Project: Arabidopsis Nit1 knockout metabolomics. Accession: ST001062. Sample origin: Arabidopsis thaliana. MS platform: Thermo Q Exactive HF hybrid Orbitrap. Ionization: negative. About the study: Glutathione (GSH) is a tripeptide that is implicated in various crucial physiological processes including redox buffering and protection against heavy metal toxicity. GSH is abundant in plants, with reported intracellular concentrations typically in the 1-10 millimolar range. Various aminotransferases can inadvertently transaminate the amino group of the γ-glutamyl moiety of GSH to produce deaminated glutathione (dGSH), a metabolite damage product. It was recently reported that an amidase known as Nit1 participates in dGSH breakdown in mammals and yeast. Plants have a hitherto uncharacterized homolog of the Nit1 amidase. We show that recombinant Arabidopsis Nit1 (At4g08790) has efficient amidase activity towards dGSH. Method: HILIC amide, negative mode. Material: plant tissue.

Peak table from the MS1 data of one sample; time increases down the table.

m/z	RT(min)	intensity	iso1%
188.035	6.09	2.7e5	-
142.998	6.10	1.6e6	-
128.034	6.11	4.1e6	-
129.018	6.11	1.8e6	6
361.114	6.11	4.1e5	-
161.008	6.11	3.8e5	-
365.036	6.11	3.2e5	-
185.031	6.11	2.9e5	-
407.059	6.11	2.5e5	-
111.008	6.12	8.8e5	-
659.124	6.12	8.1e5	31
179.038	6.12	4.8e5	10
478.088	6.12	3.2e5	18
267.074	6.12	2.9e5	-
116.927	6.12	2.9e5	-
300.073	6.12	2.7e5	-
112.987	6.12	6.6e5	-
418.085	6.12	5.4e5	-
463.049	6.12	4.5e5	20
85.028	6.12	4.2e5	-
133.050	6.13	1.0e6	-
325.078	6.13	4.0e5	11
91.002	6.16	2.0e6	-
446.116	6.16	6.1e5	23
236.005	6.17	2.6e6	-
99.008	6.17	1.6e6	-
129.018	6.17	1.5e6	-
112.987	6.17	6.3e5	6
549.086	6.17	5.6e5	23
273.025	6.17	5.5e5	-
495.075	6.17	4.5e5	26
112.984	6.17	3.9e5	10
100.003	6.17	3.4e5	-
128.958	6.17	2.5e5	-
72.992	6.17	2.4e5	-
500.157	6.18	2.6e6	27
142.998	6.18	1.9e6	-
481.174	6.18	1.6e6	13
341.124	6.18	1.4e6	17
133.050	6.18	1.2e6	6
345.109	6.18	5.9e5	17
145.013	6.18	4.1e5	-
480.177	6.18	3.6e5	-
242.015	6.18	2.8e5	-
440.024	6.18	2.5e5	17
242.052	6.18	2.5e5	-
236.056	6.19	4.5e5	15
132.867	6.19	4.0e5	-
523.148	6.19	3.9e5	-
695.214	6.19	3.2e5	-
134.864	6.19	2.9e5	-
471.112	6.20	5.8e5	-
187.860	6.20	3.5e5	-
357.119	6.22	3.2e6	15
418.100	6.22	6.3e5	-
355.104	6.22	5.2e5	-
436.041	6.22	4.9e5	-
133.013	6.22	3.4e5	-
339.108	6.22	2.6e5	-
217.035	6.22	3.0e6	7
80.963	6.22	3.6e5	-
115.919	6.22	3.5e5	-
338.088	6.22	2.9e5	-
191.798	6.23	3.3e5	-
122.974	6.24	8.6e5	-
390.087	6.24	7.8e5	-
533.145	6.24	7.7e5	-
93.972	6.24	7.6e5	-
81.952	6.24	5.4e5	-
106.979	6.24	5.4e5	-
97.278	6.24	5.3e5	-
293.975	6.25	2.8e6	-
79.954	6.25	2.0e6	-
97.276	6.25	9.6e5	-
96.519	6.25	5.8e5	-
197.393	6.25	1.3e6	-
190.788	6.25	1.3e6	-
193.307	6.25	1.1e6	-
213.078	6.25	4.6e5	-
432.155	6.27	3.6e6	15
388.071	6.27	1.8e6	-
374.077	6.27	1.4e6	-
368.066	6.27	1.2e6	10
194.795	6.27	9.2e5	-
384.061	6.27	7.7e5	-
96.521	6.27	4.8e5	-
302.052	6.27	4.5e5	-
144.922	6.27	4.0e5	-
294.976	6.27	3.6e5	-
278.011	6.27	3.2e5	-
100.932	6.28	1.3e6	-
223.025	6.28	1.2e6	-
231.932	6.28	7.8e5	-
300.094	6.28	7.7e5	-
376.074	6.28	3.9e5	-
404.087	6.28	3.8e5	-
562.163	6.28	3.5e5	-
536.128	6.28	3.0e5	-
530.083	6.29	1.1e6	-
262.037	6.29	4.3e5	-
173.925	6.29	2.9e5	-
535.147	6.29	8.4e5	31
91.002	6.30	1.9e6	-
427.062	6.30	1.9e6	19
365.124	6.30	7.3e5	23
540.140	6.30	6.5e5	-
132.867	6.30	4.7e5	-
242.052	6.30	4.4e5	-
347.098	6.30	2.8e5	-
411.088	6.31	2.4e6	14
133.049	6.31	1.1e6	-
666.245	6.31	6.9e5	-
506.120	6.31	5.5e5	-
341.077	6.31	4.6e5	-
179.038	6.31	4.4e5	-
89.023	6.31	3.9e5	-
473.203	6.31	3.3e5	-
181.017	6.31	2.7e5	-
214.880	6.32	6.1e5	-
71.012	6.32	3.3e5	-
523.161	6.32	3.1e6	23
328.104	6.32	3.2e5	-
166.050	6.33	4.1e5	-
531.100	6.34	2.3e6	24
129.018	6.34	1.1e6	-
101.023	6.34	4.1e5	-
325.078	6.34	4.1e5	-
693.220	6.34	3.2e5	32
663.209	6.35	4.2e6	32
236.005	6.35	2.5e6	-
514.157	6.35	2.2e6	24
468.151	6.35	8.8e5	22
531.147	6.35	5.3e5	22
112.987	6.35	4.2e5	-
361.114	6.35	3.1e5	-
112.984	6.35	2.9e5	-
100.932	6.36	5.9e5	-
150.041	6.36	3.4e5	-
111.008	6.37	5.9e5	-
473.203	6.37	3.0e5	-
139.984	6.38	1.0e6	-
666.245	6.38	7.2e5	36
427.198	6.38	5.3e5	24
179.055	6.38	3.9e5	-
481.060	6.39	6.1e5	17
112.987	6.39	4.7e5	-
89.023	6.40	3.6e5	-
132.867	6.40	3.5e5	-
85.028	6.40	2.7e5	-
423.094	6.41	2.3e6	13
617.263	6.41	7.0e5	33
111.008	6.41	6.1e5	-
185.031	6.42	3.8e5	-
279.027	6.42	3.4e5	11
228.037	6.43	2.3e6	6
129.018	6.43	1.1e6	-
335.135	6.43	5.9e5	-
332.063	6.43	2.7e5	14
403.052	6.43	2.5e5	21
258.062	6.43	6.7e5	9
609.147	6.43	6.6e5	27
112.987	6.43	4.8e5	-
100.003	6.43	3.8e5	-
327.130	6.43	3.3e5	14
804.204	6.43	2.7e5	46
323.135	6.44	1.3e6	14
384.115	6.44	4.7e5	15
144.029	6.45	1.6e6	6
351.120	6.45	1.6e6	15
414.116	6.45	8.7e5	17
336.058	6.45	8.5e5	12
546.177	6.45	5.7e5	27
375.203	6.45	3.0e5	24
91.002	6.46	1.9e6	-
99.008	6.47	1.1e6	-
500.157	6.47	7.2e5	32
166.017	6.47	5.5e5	-
223.097	6.47	3.5e5	13
473.167	6.47	2.5e5	31
112.984	6.48	3.7e5	-
85.028	6.49	2.8e5	-
252.147	6.50	2.9e5	-
432.101	6.50	3.0e5	-
369.083	6.51	2.1e6	19
161.045	6.51	1.7e6	8
133.050	6.51	1.5e6	-
264.088	6.51	3.1e5	17
256.020	6.52	3.7e5	-
241.899	6.52	2.7e5	-
247.072	6.54	9.4e5	10
146.965	6.54	6.2e5	-
132.867	6.54	3.6e5	-
242.015	6.54	2.6e5	-
111.008	6.54	6.8e5	-
162.838	6.55	1.5e6	-
187.860	6.55	1.2e6	-
189.857	6.55	6.9e5	-
285.062	6.55	6.0e5	14
255.822	6.56	2.4e6	-
257.819	6.57	2.1e6	-
